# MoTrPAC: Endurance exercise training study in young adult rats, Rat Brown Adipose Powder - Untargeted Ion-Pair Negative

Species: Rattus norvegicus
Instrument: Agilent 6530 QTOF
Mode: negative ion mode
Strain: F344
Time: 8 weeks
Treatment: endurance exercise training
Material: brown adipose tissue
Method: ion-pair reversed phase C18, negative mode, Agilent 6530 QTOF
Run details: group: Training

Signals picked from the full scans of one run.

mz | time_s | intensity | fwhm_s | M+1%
474.967 | 428 | 5.7e3 | 13 | -
587.003 | 428 | 5.6e3 | 8 | -
469.028 | 428 | 4.4e3 | 10 | -
376.921 | 428 | 3.8e3 | 10 | -
598.957 | 428 | 3.7e3 | 12 | -
310.202 | 428 | 3.5e3 | 14 | -
236.948 | 428 | 3.5e3 | 16 | -
511.015 | 428 | 3.4e3 | 10 | -
243.028 | 428 | 3.3e3 | 6 | -
415.219 | 428 | 3.2e3 | 9 | -
343.970 | 428 | 3.1e3 | 8 | -
545.015 | 428 | 3.0e3 | 10 | -
464.986 | 428 | 3.0e3 | 11 | -
429.013 | 428 | 2.9e3 | 7 | -
382.991 | 428 | 2.8e3 | 7 | -
494.936 | 428 | 2.4e3 | 6 | -
981.019 | 429 | 5.1e3 | 51 | -
178.019 | 429 | 4.0e3 | 6 | -
328.936 | 431 | 2.4e3 | 14 | -
963.098 | 432 | 4.4e3 | 6 | -
673.093 | 433 | 7.0e3 | 10 | 56
892.121 | 433 | 6.6e3 | 8 | -
356.059 | 433 | 6.3e3 | 8 | -
468.130 | 433 | 6.1e3 | 9 | -
963.151 | 433 | 4.5e3 | 7 | -
578.026 | 433 | 3.9e3 | 10 | -
774.099 | 433 | 3.8e3 | 9 | -
982.150 | 433 | 3.3e3 | 7 | 47
969.185 | 433 | 3.2e3 | 9 | 34
293.176 | 433 | 2.4e3 | 21 | -
408.012 | 434 | 4.1e3 | 5 | -
681.078 | 434 | 3.7e3 | 8 | 59
951.607 | 434 | 3.6e3 | 7 | 94
576.031 | 435 | 1.1e4 | 9 | -
559.028 | 435 | 5.9e3 | 10 | 35
1023.621 | 435 | 4.6e3 | 7 | 86
655.995 | 435 | 4.1e3 | 10 | -
820.090 | 435 | 4.0e3 | 10 | 43
960.592 | 435 | 3.8e3 | 6 | -
551.045 | 435 | 3.3e3 | 10 | 35
943.623 | 435 | 2.9e3 | 6 | 71
778.042 | 435 | 2.7e3 | 10 | -
1006.650 | 435 | 2.6e3 | 7 | -
698.078 | 436 | 1.1e4 | 9 | -
954.616 | 436 | 8.8e3 | 8 | 61
782.060 | 436 | 8.2e3 | 12 | 37
638.024 | 436 | 8.1e3 | 10 | 34
1006.150 | 436 | 6.4e3 | 7 | -
802.027 | 436 | 6.0e3 | 10 | 32
722.059 | 436 | 5.8e3 | 10 | 29
1064.625 | 436 | 5.7e3 | 7 | 70
319.044 | 436 | 5.4e3 | 11 | -
603.048 | 436 | 4.9e3 | 9 | 28
700.074 | 436 | 4.3e3 | 10 | 30
856.098 | 436 | 4.0e3 | 10 | 34
620.052 | 436 | 3.7e3 | 11 | -
270.933 | 436 | 3.1e3 | 6 | -
1026.629 | 436 | 3.1e3 | 7 | -
902.091 | 436 | 3.1e3 | 11 | -
804.043 | 436 | 3.1e3 | 6 | 79
1086.135 | 436 | 3.1e3 | 15 | 62
730.088 | 436 | 3.0e3 | 9 | 29
766.086 | 436 | 3.0e3 | 8 | -
842.073 | 436 | 2.8e3 | 6 | -
904.581 | 436 | 2.6e3 | 7 | -
726.042 | 437 | 7.5e3 | 5 | 25
800.026 | 437 | 2.9e3 | 10 | -
826.107 | 437 | 2.9e3 | 8 | -
1075.618 | 437 | 2.6e3 | 4 | 94
829.082 | 437 | 2.6e3 | 9 | -
482.984 | 438 | 3.5e3 | 3 | -
1108.118 | 438 | 2.4e3 | 6 | -
1007.135 | 440 | 1.0e4 | 7 | 36
301.981 | 441 | 6.0e3 | 12 | -
222.953 | 441 | 5.4e3 | 8 | -
225.927 | 441 | 3.3e3 | 6 | -
376.210 | 441 | 2.3e3 | 5 | -
645.096 | 442 | 6.0e3 | 6 | -
421.970 | 442 | 4.9e3 | 9 | -
385.039 | 442 | 4.9e3 | 7 | -
383.984 | 442 | 4.7e3 | 13 | -
319.955 | 442 | 3.9e3 | 12 | -
143.992 | 443 | 1.2e4 | 13 | -
344.027 | 443 | 6.6e3 | 8 | -
425.974 | 443 | 5.7e3 | 11 | -
420.017 | 443 | 3.9e3 | 10 | -
483.964 | 443 | 3.1e3 | 9 | -
480.032 | 443 | 2.7e3 | 9 | -
442.004 | 443 | 2.5e3 | 8 | -
589.977 | 443 | 2.5e3 | 9 | -
667.077 | 443 | 2.5e3 | 5 | -
404.048 | 444 | 1.1e4 | 9 | 14
426.029 | 444 | 6.7e3 | 11 | -
259.023 | 444 | 5.3e3 | 8 | -
429.009 | 444 | 4.2e3 | 6 | -
502.016 | 444 | 3.3e3 | 9 | -
519.933 | 444 | 3.2e3 | 10 | -
523.984 | 444 | 2.5e3 | 7 | -
401.957 | 444 | 2.5e3 | 12 | -
440.966 | 445 | 7.1e3 | 10 | -
392.966 | 445 | 5.4e3 | 52 | -
508.030 | 445 | 3.3e3 | 10 | -
215.921 | 445 | 2.8e3 | 10 | -
432.980 | 445 | 2.5e3 | 10 | -
480.986 | 446 | 1.1e4 | 9 | 22
316.980 | 446 | 1.0e4 | 34 | 19
276.943 | 446 | 6.1e3 | 16 | -
258.992 | 446 | 4.9e3 | 8 | -
119.948 | 446 | 4.9e3 | 9 | -
282.959 | 446 | 4.6e3 | 9 | -
173.014 | 446 | 4.2e3 | 9 | -
343.970 | 446 | 4.0e3 | 14 | -
604.972 | 446 | 3.4e3 | 7 | -
546.989 | 446 | 3.2e3 | 9 | -
368.154 | 446 | 3.1e3 | 26 | -
142.021 | 446 | 2.9e3 | 13 | -
210.927 | 446 | 2.8e3 | 6 | -
382.990 | 446 | 2.8e3 | 6 | -
558.954 | 446 | 2.7e3 | 12 | -
296.902 | 446 | 2.6e3 | 21 | -
516.956 | 447 | 7.2e3 | 10 | 24
587.003 | 447 | 6.4e3 | 9 | 29
522.970 | 447 | 6.2e3 | 6 | -
358.950 | 447 | 5.8e3 | 14 | -
346.297 | 447 | 5.3e3 | 29 | -
382.013 | 447 | 4.2e3 | 30 | -
600.951 | 447 | 3.4e3 | 6 | -
628.990 | 447 | 2.7e3 | 6 | -
446.962 | 447 | 2.6e3 | 10 | -
700.118 | 447 | 2.3e3 | 4 | -
498.984 | 448 | 1.1e4 | 9 | -
400.980 | 448 | 5.6e3 | 27 | -
540.974 | 448 | 3.9e3 | 10 | -
376.920 | 448 | 3.0e3 | 8 | -
494.932 | 448 | 2.8e3 | 8 | -
237.972 | 448 | 2.4e3 | 23 | -
169.013 | 449 | 2.9e3 | 10 | -
442.974 | 450 | 4.9e3 | 20 | -
630.990 | 450 | 2.8e3 | 10 | -
624.968 | 450 | 2.4e3 | 6 | -
113.023 | 451 | 1.1e4 | 7 | -
189.009 | 451 | 1.0e4 | 7 | -
85.029 | 451 | 5.7e3 | 4 | -
115.998 | 451 | 5.5e3 | 8 | -
507.003 | 451 | 4.9e3 | 6 | -
271.012 | 451 | 4.9e3 | 6 | -
360.972 | 451 | 4.5e3 | 8 | -
384.988 | 451 | 4.5e3 | 7 | -
161.014 | 451 | 4.5e3 | 5 | -
444.974 | 451 | 4.3e3 | 10 | -
524.973 | 451 | 3.8e3 | 23 | -
83.013 | 451 | 3.4e3 | 5 | -
638.971 | 451 | 2.4e3 | 25 | -
592.976 | 451 | 2.4e3 | 7 | -
342.997 | 452 | 9.9e3 | 7 | -
425.001 | 452 | 8.2e3 | 8 | -
349.014 | 452 | 7.4e3 | 7 | -
185.008 | 452 | 7.1e3 | 6 | -
474.969 | 452 | 7.1e3 | 26 | -
476.106 | 452 | 6.3e3 | 5 | -
157.013 | 452 | 6.2e3 | 5 | -
466.990 | 452 | 6.0e3 | 10 | -
606.989 | 452 | 4.6e3 | 4 | -
206.982 | 452 | 4.4e3 | 5 | -
486.965 | 452 | 4.2e3 | 6 | -
518.954 | 452 | 3.5e3 | 26 | -
513.016 | 452 | 3.3e3 | 6 | -
550.991 | 452 | 3.3e3 | 5 | -
560.952 | 452 | 2.7e3 | 22 | -
566.966 | 452 | 2.7e3 | 14 | -
394.964 | 452 | 2.7e3 | 20 | -
584.974 | 452 | 2.7e3 | 6 | -
75.010 | 452 | 2.6e3 | 4 | -
244.999 | 452 | 2.5e3 | 12 | -
213.004 | 452 | 2.5e3 | 5 | -
439.982 | 453 | 4.0e3 | 4 | -
160.964 | 453 | 3.6e3 | 9 | -
348.971 | 453 | 3.5e3 | 9 | -
600.965 | 453 | 3.4e3 | 7 | -
542.975 | 453 | 3.0e3 | 7 | -
452.981 | 453 | 2.8e3 | 4 | -
260.993 | 453 | 2.8e3 | 7 | -
376.997 | 453 | 2.6e3 | 11 | -
211.003 | 453 | 2.5e3 | 7 | -
195.027 | 453 | 2.4e3 | 6 | -
87.011 | 454 | 5.7e3 | 8 | -
432.114 | 454 | 5.6e3 | 8 | -
459.029 | 454 | 4.7e3 | 7 | -
435.086 | 454 | 3.8e3 | 6 | -
320.093 | 454 | 3.7e3 | 6 | -
534.978 | 454 | 3.4e3 | 7 | -
339.008 | 454 | 3.2e3 | 4 | -
328.939 | 454 | 2.7e3 | 7 | -
313.991 | 455 | 7.9e3 | 9 | -
490.988 | 455 | 6.6e3 | 14 | -
333.000 | 455 | 4.1e3 | 8 | -
236.950 | 455 | 3.7e3 | 6 | -
254.966 | 455 | 3.4e3 | 6 | -
415.001 | 456 | 7.4e3 | 8 | -
497.001 | 456 | 5.3e3 | 8 | -
318.977 | 456 | 5.0e3 | 36 | -
572.990 | 456 | 4.8e3 | 12 | -
117.930 | 456 | 3.9e3 | 25 | -
368.976 | 456 | 2.7e3 | 10 | -
654.991 | 456 | 2.7e3 | 6 | -
558.960 | 456 | 2.5e3 | 4 | -
456.996 | 457 | 6.1e3 | 33 | -
395.993 | 457 | 2.5e3 | 8 | -
516.957 | 458 | 6.1e3 | 15 | -
476.960 | 458 | 3.2e3 | 13 | -
218.983 | 458 | 2.5e3 | 20 | -
374.993 | 459 | 8.9e3 | 34 | -
580.987 | 459 | 6.7e3 | 14 | 24
454.174 | 459 | 5.9e3 | 14 | 27
358.950 | 459 | 5.6e3 | 17 | -
538.995 | 460 | 4.0e3 | 13 | -
438.986 | 460 | 3.6e3 | 6 | -
464.988 | 460 | 3.3e3 | 10 | -
669.006 | 460 | 2.7e3 | 11 | -
201.907 | 460 | 2.4e3 | 31 | -
347.013 | 461 | 6.7e3 | 14 | -
223.021 | 461 | 6.6e3 | 16 | -
434.952 | 461 | 4.9e3 | 28 | -
299.160 | 461 | 4.2e3 | 16 | -
426.025 | 461 | 2.8e3 | 9 | -
356.986 | 461 | 2.8e3 | 12 | -
680.960 | 461 | 2.7e3 | 27 | -
363.003 | 461 | 2.6e3 | 11 | -
116.973 | 461 | 2.6e3 | 25 | -
587.004 | 462 | 8.2e3 | 14 | -
100.935 | 462 | 7.0e3 | 15 | -
176.989 | 462 | 5.8e3 | 17 | -
459.246 | 462 | 5.3e3 | 8 | 27
390.144 | 462 | 5.1e3 | 22 | 32
598.958 | 462 | 4.6e3 | 15 | 30
556.970 | 462 | 4.3e3 | 28 | -
300.011 | 462 | 4.1e3 | 18 | -
261.030 | 462 | 4.1e3 | 15 | -
119.948 | 462 | 3.9e3 | 13 | -
119.036 | 462 | 3.6e3 | 26 | -
425.035 | 462 | 3.3e3 | 10 | -
499.982 | 462 | 3.2e3 | 26 | -
460.191 | 462 | 2.9e3 | 13 | -
520.981 | 462 | 2.9e3 | 15 | -
436.949 | 462 | 2.8e3 | 16 | -
467.024 | 462 | 2.8e3 | 12 | -
558.957 | 462 | 2.6e3 | 9 | -
300.988 | 462 | 2.5e3 | 15 | -
201.026 | 462 | 2.5e3 | 35 | -
359.029 | 462 | 2.3e3 | 14 | -
325.015 | 463 | 9.1e3 | 7 | 19
306.050 | 463 | 7.6e3 | 7 | -
115.922 | 463 | 7.6e3 | 26 | -
372.172 | 463 | 6.7e3 | 15 | 23
522.970 | 463 | 6.7e3 | 14 | -
429.015 | 463 | 5.2e3 | 14 | -
382.990 | 463 | 4.2e3 | 14 | -
540.972 | 463 | 4.2e3 | 14 | 32
536.177 | 463 | 3.7e3 | 11 | -
458.926 | 463 | 2.7e3 | 13 | -
480.986 | 464 | 1.2e4 | 11 | 20
296.185 | 464 | 1.0e4 | 14 | 18
303.033 | 464 | 9.0e3 | 7 | -
469.029 | 464 | 7.0e3 | 16 | -
99.927 | 464 | 5.5e3 | 26 | -
282.959 | 464 | 4.8e3 | 19 | -
545.014 | 464 | 4.7e3 | 17 | -
378.188 | 464 | 4.2e3 | 14 | -
511.017 | 464 | 4.1e3 | 27 | -
562.983 | 464 | 4.1e3 | 27 | -
546.989 | 464 | 3.9e3 | 12 | -
185.044 | 464 | 3.8e3 | 14 | -
103.041 | 464 | 3.7e3 | 24 | -
622.973 | 464 | 3.5e3 | 28 | -
604.972 | 464 | 3.2e3 | 5 | -
277.182 | 464 | 3.2e3 | 27 | -
472.147 | 464 | 3.0e3 | 15 | -
407.019 | 464 | 2.8e3 | 11 | -
374.929 | 464 | 2.6e3 | 11 | -
402.986 | 464 | 2.4e3 | 15 | -
583.960 | 464 | 2.4e3 | 15 | -
440.968 | 465 | 7.8e3 | 16 | -
416.982 | 465 | 7.2e3 | 17 | -
258.992 | 465 | 4.1e3 | 15 | -
188.018 | 465 | 4.0e3 | 10 | -
483.965 | 465 | 3.8e3 | 15 | -
364.963 | 465 | 3.4e3 | 17 | -
343.032 | 465 | 3.3e3 | 26 | -
376.121 | 465 | 2.8e3 | 16 | -
628.993 | 465 | 2.7e3 | 12 | -
593.019 | 465 | 2.5e3 | 11 | -
143.992 | 466 | 1.2e4 | 19 | -
343.970 | 466 | 5.4e3 | 16 | -
390.001 | 466 | 3.9e3 | 15 | -
215.922 | 466 | 3.2e3 | 16 | -
401.962 | 466 | 3.1e3 | 22 | -
259.023 | 467 | 7.3e3 | 15 | -
425.974 | 467 | 5.4e3 | 16 | -
301.981 | 467 | 4.9e3 | 25 | -
507.978 | 467 | 4.3e3 | 16 | -
472.003 | 467 | 2.3e3 | 14 | -
219.979 | 468 | 1.2e4 | 19 | -
383.984 | 468 | 5.0e3 | 17 | -
237.952 | 468 | 4.2e3 | 25 | -
343.997 | 468 | 3.8e3 | 10 | -
465.987 | 468 | 3.4e3 | 19 | -
279.917 | 468 | 2.6e3 | 15 | -
222.953 | 469 | 4.3e3 | 11 | -
200.955 | 470 | 4.4e3 | 9 | -
250.994 | 470 | 2.9e3 | 9 | -
393.119 | 470 | 2.5e3 | 16 | -
96.970 | 471 | 1.0e4 | 10 | -
253.968 | 471 | 6.3e3 | 6 | -
243.900 | 471 | 3.1e3 | 5 | -
168.991 | 472 | 5.0e3 | 9 | -
515.008 | 474 | 9.8e3 | 6 | -
839.038 | 474 | 8.3e3 | 4 | 26
503.000 | 474 | 8.3e3 | 6 | 17
861.025 | 474 | 4.8e3 | 6 | 31
511.037 | 474 | 4.0e3 | 6 | -
599.987 | 474 | 3.8e3 | 4 | -
481.014 | 474 | 3.8e3 | 7 | 22
509.016 | 474 | 3.6e3 | 7 | -
1163.080 | 474 | 3.5e3 | 5 | 30
520.972 | 474 | 3.2e3 | 5 | -
440.964 | 474 | 3.2e3 | 10 | -
511.991 | 474 | 2.9e3 | 7 | -
583.058 | 474 | 2.8e3 | 8 | -
442.985 | 474 | 2.8e3 | 8 | -
427.014 | 475 | 1.2e4 | 9 | 16
386.025 | 475 | 1.2e4 | 7 | -
429.988 | 475 | 1.1e4 | 7 | -
423.970 | 475 | 1.1e4 | 7 | -
78.960 | 475 | 6.7e3 | 8 | -
1009.049 | 475 | 6.2e3 | 5 | 35
438.970 | 475 | 5.8e3 | 7 | -
302.002 | 475 | 5.5e3 | 7 | -
280.023 | 475 | 5.0e3 | 6 | -
691.029 | 475 | 4.2e3 | 6 | 27
483.992 | 475 | 4.1e3 | 6 | -
211.001 | 475 | 3.5e3 | 7 | -
1031.030 | 475 | 3.5e3 | 5 | 33
767.021 | 475 | 2.9e3 | 7 | -
527.961 | 475 | 2.9e3 | 8 | -
1185.052 | 475 | 2.8e3 | 5 | 44
745.033 | 475 | 2.5e3 | 6 | -
486.967 | 476 | 9.4e3 | 7 | 15
748.008 | 476 | 6.8e3 | 7 | 26
505.977 | 476 | 4.6e3 | 8 | -
524.982 | 476 | 4.0e3 | 7 | -
1100.043 | 476 | 3.9e3 | 6 | 46
832.990 | 476 | 3.4e3 | 12 | 46
769.989 | 476 | 3.3e3 | 7 | -
1094.026 | 476 | 3.3e3 | 6 | 44
685.016 | 476 | 3.2e3 | 5 | -
523.948 | 476 | 2.7e3 | 7 | -
326.194 | 476 | 2.4e3 | 12 | -
495.041 | 476 | 2.4e3 | 8 | -
492.984 | 477 | 1.1e4 | 7 | 13
832.983 | 477 | 4.3e3 | 6 | 36
508.951 | 477 | 4.3e3 | 7 | -
571.944 | 478 | 2.8e3 | 7 | -
979.948 | 481 | 8.6e3 | 4 | 33
1034.060 | 481 | 3.6e3 | 4 | 43
1049.072 | 481 | 3.2e3 | 5 | 52
237.934 | 481 | 2.5e3 | 4 | -
216.988 | 482 | 1.2e4 | 4 | -
368.996 | 482 | 6.4e3 | 4 | -
525.952 | 482 | 3.6e3 | 6 | -
447.952 | 482 | 3.4e3 | 4 | -
376.092 | 482 | 3.3e3 | 4 | -
468.977 | 482 | 3.1e3 | 4 | -
516.999 | 482 | 2.9e3 | 8 | -
1043.057 | 482 | 2.7e3 | 4 | -
410.007 | 483 | 1.0e4 | 4 | -
748.039 | 483 | 1.0e4 | 7 | 25
1080.051 | 483 | 9.6e3 | 4 | -
461.944 | 483 | 7.1e3 | 4 | -
817.000 | 483 | 6.5e3 | 4 | -
733.031 | 483 | 5.9e3 | 5 | 31
717.018 | 483 | 5.8e3 | 4 | 22
446.934 | 483 | 5.2e3 | 4 | -
1118.041 | 483 | 4.7e3 | 4 | -
810.982 | 483 | 4.4e3 | 4 | -
466.002 | 483 | 3.9e3 | 4 | 32
1102.031 | 483 | 3.8e3 | 4 | -
78.954 | 483 | 3.7e3 | 4 | -
222.937 | 483 | 3.2e3 | 4 | -
1126.038 | 483 | 2.4e3 | 3 | -
916.986 | 483 | 2.4e3 | 4 | -
532.006 | 486 | 4.4e3 | 12 | -
445.011 | 486 | 2.9e3 | 3 | -
687.088 | 486 | 2.8e3 | 4 | -
124.984 | 486 | 2.4e3 | 25 | -
214.181 | 487 | 5.9e3 | 18 | -
345.010 | 489 | 2.4e3 | 7 | -
243.900 | 490 | 3.7e3 | 16 | -
374.992 | 492 | 3.0e3 | 19 | -
161.914 | 494 | 4.6e3 | 15 | -
306.051 | 495 | 2.7e3 | 7 | -
